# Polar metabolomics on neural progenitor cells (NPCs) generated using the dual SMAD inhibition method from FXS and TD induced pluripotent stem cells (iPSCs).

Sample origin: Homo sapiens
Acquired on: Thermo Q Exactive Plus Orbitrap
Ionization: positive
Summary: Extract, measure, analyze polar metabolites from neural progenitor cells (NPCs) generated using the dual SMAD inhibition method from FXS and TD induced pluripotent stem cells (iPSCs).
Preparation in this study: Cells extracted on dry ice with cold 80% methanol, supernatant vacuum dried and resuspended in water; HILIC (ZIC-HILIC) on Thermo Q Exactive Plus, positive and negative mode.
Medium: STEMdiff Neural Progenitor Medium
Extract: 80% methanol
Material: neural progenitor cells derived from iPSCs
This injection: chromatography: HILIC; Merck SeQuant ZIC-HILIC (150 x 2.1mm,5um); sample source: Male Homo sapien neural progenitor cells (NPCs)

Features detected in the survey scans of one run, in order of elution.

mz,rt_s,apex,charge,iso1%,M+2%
448.050,455,3.6e5,-,-,-
179.040,455,3.5e5,-,-,-
501.054,455,3.1e5,-,-,-
497.060,455,3.0e5,-,-,-
287.044,455,2.7e5,-,-,-
282.045,455,2.5e5,-,-,-
283.050,455,2.4e5,-,-,-
198.011,455,1.9e5,-,-,-
240.142,455,1.6e5,-,-,-
395.047,455,1.5e5,-,-,-
337.160,455,1.4e5,-,-,-
230.113,455,1.3e5,-,-,-
177.994,455,1.1e5,-,-,-
181.037,455,1.0e5,-,-,-
256.081,455,9.8e4,-,-,-
344.041,455,8.4e4,-,-,-
110.060,455,8.0e4,-,-,-
154.980,455,7.7e4,-,-,-
216.087,455,7.3e4,-,-,-
89.060,455,7.2e4,-,-,-
234.108,455,5.1e4,-,-,-
709.072,457,5.6e5,-,-,-
499.057,457,4.3e5,-,-,-
285.047,457,4.0e5,-,-,-
179.068,457,3.9e5,-,-,-
393.050,457,3.0e5,-,-,-
342.044,457,2.9e5,-,-,-
391.053,457,2.9e5,-,-,-
719.058,457,2.2e5,-,-,-
156.984,457,2.1e5,-,-,-
503.051,457,1.7e5,-,-,-
707.074,457,1.6e5,-,-,-
450.048,457,1.3e5,-,-,-
187.060,457,1.2e5,-,-,-
169.050,457,1.2e5,-,-,-
495.063,457,1.1e5,-,-,-
389.056,457,1.1e5,-,-,-
176.921,457,9.7e4,-,-,-
605.062,457,9.3e4,-,-,-
289.041,457,9.0e4,-,-,-
143.034,457,8.6e4,-,-,-
658.066,457,8.0e4,-,-,-
721.054,457,7.9e4,-,-,-
215.094,457,7.4e4,-,-,-
202.108,457,7.3e4,-,-,-
282.118,458,6.4e5,1,13,-
97.029,458,6.3e5,-,-,-
336.053,458,5.7e5,-,-,-
252.108,458,5.3e5,-,-,-
346.124,458,4.2e5,-,-,-
223.081,458,2.8e5,-,-,-
552.059,458,1.3e5,-,-,-
223.075,458,1.2e5,-,-,-
347.094,458,1.1e5,-,-,-
81.034,458,1.1e5,-,-,-
233.113,458,1.0e5,-,-,-
103.123,458,1.0e5,-,-,-
119.061,458,9.4e4,-,-,-
154.086,458,8.5e4,-,-,-
232.169,458,7.0e4,-,-,-
186.160,458,6.7e4,-,-,-
184.030,458,5.8e4,-,-,-
250.086,460,3.9e5,-,-,-
85.029,460,3.8e5,-,-,-
380.048,460,3.8e5,-,-,-
145.050,460,2.1e5,-,-,-
244.017,460,2.0e5,-,-,-
360.140,460,1.9e5,-,-,-
258.118,460,1.7e5,-,-,-
192.050,460,1.7e5,-,-,-
194.010,460,1.6e5,-,-,-
127.039,460,1.6e5,-,-,-
196.007,460,1.6e5,-,-,-
100.040,460,1.6e5,-,-,-
174.040,460,1.4e5,-,-,-
201.160,460,1.3e5,-,-,-
295.096,460,1.3e5,-,-,-
182.042,460,1.2e5,-,-,-
172.097,460,1.2e5,-,-,-
223.056,460,1.2e5,-,-,-
163.060,460,1.1e5,-,-,-
379.051,460,1.0e5,-,-,-
234.097,460,9.8e4,-,-,-
109.029,460,9.6e4,-,-,-
368.106,460,9.2e4,-,-,-
362.211,460,8.1e4,-,-,-
152.983,460,7.6e4,-,-,-
663.453,460,7.2e4,-,-,-
187.108,460,6.4e4,-,-,-
156.065,460,4.8e4,-,-,-
222.116,461,4.9e5,-,-,-
386.146,461,4.2e5,-,-,-
330.102,461,4.1e5,-,-,-
148.043,461,3.4e5,-,-,-
231.097,461,2.5e5,-,-,-
421.080,461,2.0e5,-,-,-
592.300,461,1.8e5,2,63,-
238.009,461,1.7e5,-,-,-
423.140,461,1.6e5,-,-,-
314.084,461,1.6e5,-,-,-
148.060,461,1.4e5,-,-,-
244.079,461,1.2e5,-,-,-
385.150,461,1.0e5,-,-,-
227.102,461,9.8e4,-,-,-
225.072,461,9.4e4,-,-,-
443.062,461,9.0e4,-,-,-
190.082,461,8.2e4,-,-,-
149.071,461,7.8e4,-,-,-
286.237,461,7.6e4,-,-,-
168.066,461,7.0e4,-,-,-
232.076,461,5.9e4,-,-,-
174.076,461,5.5e4,-,-,-
297.242,461,4.8e4,-,-,-
414.177,463,5.1e5,-,-,-
349.117,463,4.6e5,-,-,-
191.103,463,3.8e5,-,-,-
355.171,463,3.5e5,-,-,-
495.075,463,3.2e5,-,-,-
177.069,463,3.2e5,-,-,-
402.094,463,2.3e5,-,-,-
323.000,463,2.2e5,-,-,-
494.079,463,2.1e5,-,-,-
399.086,463,1.5e5,-,-,-
352.117,463,1.2e5,-,-,-
141.066,463,1.1e5,-,-,-
109.101,463,1.0e5,-,-,-
274.187,463,9.3e4,-,-,-
234.185,463,9.0e4,-,-,-
95.086,463,8.8e4,-,-,-
377.104,463,8.2e4,-,-,-
393.117,463,8.1e4,-,-,-
286.140,464,4.9e5,-,-,-
260.172,464,4.2e5,-,-,-
407.075,464,3.8e5,1,30,-
284.197,464,2.2e5,-,-,-
246.181,464,2.2e5,-,-,-
354.077,464,1.6e5,-,-,-
247.129,464,1.4e5,-,-,-
319.098,464,1.2e5,-,-,-
341.080,464,1.1e5,-,-,-
338.182,464,9.3e4,-,-,-
760.584,464,8.2e4,-,-,-
269.211,464,7.4e4,-,-,-
143.154,464,6.8e4,-,-,-
298.101,464,6.5e4,-,-,-
89.108,465,6.1e5,-,-,-
115.123,465,5.8e5,-,-,-
98.060,465,5.6e5,-,-,-
250.051,465,5.6e5,-,-,-
401.214,465,4.4e5,-,-,-
406.132,465,4.1e5,-,-,-
261.088,465,4.0e5,-,-,-
390.105,465,3.4e5,-,-,-
328.114,465,3.0e5,-,-,-
212.064,465,2.7e5,-,-,-
306.030,465,2.5e5,-,-,-
148.097,465,2.3e5,-,-,-
384.089,465,2.1e5,-,-,-
339.264,465,2.0e5,-,-,-
193.095,465,2.0e5,-,-,-
277.062,465,1.6e5,-,-,-
128.107,465,1.4e5,-,-,-
244.098,465,1.4e5,-,-,-
573.053,465,1.3e5,-,-,-
400.977,465,1.1e5,-,-,-
308.114,465,1.1e5,-,-,-
488.178,465,1.1e5,-,-,-
218.150,465,9.1e4,-,-,-
232.043,465,9.0e4,-,-,-
408.272,465,7.6e4,-,-,-
180.138,465,7.0e4,-,-,-
276.119,465,6.9e4,-,-,-
219.134,467,5.8e5,-,-,-
385.003,467,4.5e5,-,-,-
375.198,467,2.7e5,-,-,-
429.159,467,1.7e5,-,-,-
330.096,467,1.3e5,-,-,-
384.007,467,1.3e5,-,-,-
469.079,467,1.1e5,-,-,-
175.119,467,8.3e4,-,-,-
164.029,468,6.1e5,-,-,-
359.156,468,3.8e5,-,-,-
121.063,468,1.5e5,-,-,-
214.067,468,1.1e5,-,-,-
142.086,468,1.0e5,-,-,-
364.121,468,9.9e4,-,-,-
199.056,468,9.7e4,-,-,-
142.134,468,9.7e4,-,-,-
158.165,468,9.0e4,-,-,-
314.138,470,3.6e5,-,-,-
381.137,470,2.3e5,-,-,-
710.096,470,1.9e5,-,-,-
241.029,470,1.6e5,-,-,-
158.081,470,1.5e5,-,-,-
184.181,470,1.4e5,-,-,-
380.151,470,1.3e5,-,-,-
373.208,470,1.1e5,-,-,-
239.128,470,6.6e4,-,-,-
688.114,471,5.5e5,-,-,-
351.069,471,2.4e5,-,-,-
198.043,471,2.4e5,-,-,-
326.149,471,2.2e5,-,-,-
161.092,471,1.5e5,-,-,-
330.139,471,1.4e5,-,-,-
213.090,471,1.3e5,-,-,-
233.063,472,3.9e5,-,-,-
291.118,472,1.9e5,-,-,-
336.098,472,1.7e5,-,-,-
87.079,474,2.8e5,-,-,-
115.050,474,2.7e5,-,-,-
193.122,474,2.5e5,-,-,-
132.446,474,2.2e5,-,-,-
182.165,474,1.5e5,-,-,-
343.164,475,4.5e5,-,-,-
132.817,475,4.2e5,-,-,-
154.059,475,3.4e5,-,-,-
361.087,475,3.3e5,-,-,-
72.056,475,2.8e5,-,-,-
178.059,475,2.6e5,-,-,-
136.048,475,2.3e5,-,-,-
283.110,475,2.3e5,-,-,-
138.066,475,2.2e5,-,-,-
430.229,475,2.2e5,-,-,-
124.999,475,2.1e5,-,-,-
178.035,475,1.3e5,-,-,-
199.108,475,1.2e5,-,-,-
454.182,475,1.1e5,-,-,-
131.082,477,4.2e5,-,-,-
306.062,477,2.9e5,-,-,-
289.085,477,1.9e5,-,-,-
87.056,477,1.7e5,-,-,-
112.112,477,1.7e5,-,-,-
467.137,477,1.5e5,-,-,-
131.341,478,4.6e5,-,-,-
259.107,478,4.1e5,-,-,-
389.179,478,3.7e5,-,-,-
340.153,478,3.3e5,-,-,-
76.040,478,2.0e5,-,-,-
120.081,478,1.8e5,-,-,-
125.038,478,1.8e5,-,-,-
73.085,478,1.6e5,-,-,-
495.075,478,1.1e5,-,-,-
222.035,480,5.8e5,-,-,-
106.087,480,5.7e5,-,-,-
132.095,480,5.2e5,-,-,-
107.061,480,5.2e5,-,-,-
446.159,480,5.1e5,-,-,-
377.104,480,2.8e5,-,-,-
407.269,480,2.3e5,-,-,-
194.077,480,2.2e5,-,-,-
445.163,480,1.8e5,-,-,-
320.091,480,1.5e5,-,-,-
384.007,480,1.5e5,-,-,-
200.053,481,5.9e5,-,-,-
142.050,481,3.3e5,-,-,-
165.051,481,3.3e5,-,-,-
217.129,481,3.1e5,-,-,-
90.058,481,2.5e5,-,-,-
399.098,481,2.3e5,-,-,-
361.208,481,2.2e5,-,-,-
302.134,481,2.0e5,-,-,-
132.063,481,2.0e5,-,-,-
426.047,481,1.7e5,-,-,-
91.030,481,1.6e5,-,-,-
347.085,481,1.5e5,-,-,-
157.074,481,1.5e5,-,-,-
89.071,481,1.3e5,-,-,-
129.782,481,1.3e5,-,-,-
380.103,482,3.8e5,-,-,-
190.107,482,2.3e5,-,-,-
298.116,482,1.8e5,-,-,-
179.068,482,1.7e5,-,-,-
270.052,482,1.7e5,-,-,-
245.113,482,1.6e5,-,-,-
396.081,482,1.5e5,-,-,-
286.046,482,1.1e5,-,-,-
73.077,484,1.9e5,-,-,-
204.087,484,1.5e5,-,-,-
100.040,484,1.3e5,-,-,-
311.164,484,9.5e4,-,-,-
172.133,485,2.6e5,-,-,-
202.180,485,2.3e5,-,-,-
275.135,485,2.2e5,-,-,-
342.073,485,8.6e4,-,-,-
367.150,487,3.9e5,-,-,-
220.081,487,3.5e5,-,-,-
202.071,487,2.1e5,-,-,-
184.181,487,1.5e5,-,-,-
73.790,488,5.1e5,-,-,-
147.058,488,4.8e5,-,-,-
126.055,488,2.5e5,-,-,-
272.080,488,2.3e5,-,-,-
473.199,488,1.9e5,-,-,-
542.068,489,6.1e5,-,-,-
80.050,489,6.0e5,-,-,-
130.034,489,6.0e5,-,-,-
130.099,489,3.7e5,-,-,-
122.072,489,3.3e5,-,-,-
210.196,489,2.3e5,-,-,-
192.138,489,2.2e5,-,-,-
564.050,489,2.1e5,-,-,-
117.102,489,1.9e5,-,-,-
124.041,489,1.9e5,-,-,-
84.037,489,1.6e5,-,-,-
92.037,491,5.9e5,-,-,-
147.134,491,5.2e5,-,-,-
151.097,491,2.2e5,-,-,-
85.076,491,1.9e5,-,-,-
97.992,491,1.8e5,-,-,-
428.037,491,1.6e5,-,-,-
75.031,491,1.4e5,-,-,-
146.213,492,4.8e5,-,-,-
129.332,492,4.1e5,-,-,-
130.773,492,4.1e5,-,-,-
95.013,492,3.1e5,-,-,-
358.164,492,2.9e5,-,-,-
708.079,492,2.5e5,-,-,-
345.213,492,2.4e5,-,-,-
377.203,492,2.0e5,-,-,-
111.075,492,2.0e5,-,-,-
293.146,492,2.0e5,-,-,-
300.047,492,1.6e5,-,-,-
85.029,494,4.9e5,-,-,-
125.071,494,4.2e5,-,-,-
112.040,494,3.9e5,-,-,-
156.065,494,3.5e5,-,-,-
225.054,494,3.1e5,-,-,-
79.042,494,3.1e5,-,-,-
85.052,494,2.9e5,-,-,-
210.072,494,2.8e5,-,-,-
159.149,494,2.6e5,-,-,-
524.059,494,1.8e5,-,-,-
73.902,494,1.4e5,-,-,-
130.039,495,5.3e5,-,-,-
130.040,495,5.2e5,-,-,-
130.061,495,4.4e5,-,-,-
85.042,495,3.8e5,-,-,-
195.088,495,2.6e5,-,-,-
136.087,495,1.9e5,-,-,-
130.069,496,5.5e5,-,-,-
315.115,496,3.7e5,-,-,-
372.319,496,3.3e5,-,-,-
367.121,496,1.7e5,-,-,-
144.138,496,1.7e5,-,-,-
304.161,498,2.6e5,-,-,-
337.097,498,2.4e5,-,-,-
251.070,498,2.3e5,-,-,-
415.143,498,2.3e5,-,-,-
244.165,499,5.2e5,-,-,-
272.172,499,4.4e5,-,-,-
139.018,499,3.1e5,-,-,-
194.118,499,2.2e5,-,-,-
117.066,499,1.6e5,-,-,-
385.173,499,1.4e5,-,-,-
387.198,499,1.2e5,-,-,-
177.025,501,3.6e5,-,-,-
116.034,501,3.4e5,-,-,-
203.223,501,2.0e5,-,-,-
495.102,501,1.8e5,-,-,-
178.059,501,1.6e5,-,-,-
235.634,501,1.6e5,-,-,-
476.130,501,1.4e5,-,-,-
261.155,501,1.1e5,-,-,-
88.048,501,1.1e5,-,-,-
167.107,501,7.4e4,-,-,-
352.055,502,6.0e5,-,-,-
112.051,502,2.1e5,-,-,-
138.066,502,1.3e5,-,-,-
462.114,502,1.0e5,-,-,-
175.119,502,6.8e4,-,-,-
246.181,504,3.7e5,-,-,-
233.077,504,3.5e5,-,-,-
204.134,504,3.0e5,-,-,-
129.139,504,2.7e5,-,-,-
101.108,504,2.5e5,-,-,-
339.264,504,2.0e5,-,-,-
329.193,504,1.4e5,-,-,-
344.066,504,1.3e5,-,-,-
169.133,504,1.1e5,-,-,-
235.129,505,5.0e5,-,-,-
276.155,505,2.2e5,-,-,-
278.135,505,2.2e5,-,-,-
681.120,505,1.4e5,-,-,-
213.160,505,1.1e5,-,-,-
155.154,505,9.6e4,-,-,-
166.064,505,9.0e4,-,-,-
125.107,505,8.5e4,-,-,-
108.056,505,5.7e4,-,-,-
263.087,506,2.2e5,-,-,-
308.144,506,1.9e5,-,-,-
146.118,506,1.3e5,-,-,-
76.076,506,1.1e5,-,-,-
179.092,506,8.6e4,-,-,-
182.092,506,5.8e4,-,-,-
347.051,508,4.3e5,-,-,-
128.071,508,2.4e5,-,-,-
142.032,508,1.9e5,-,-,-
372.151,508,1.6e5,-,-,-
159.157,508,7.9e4,-,-,-
162.022,509,4.6e5,-,-,-
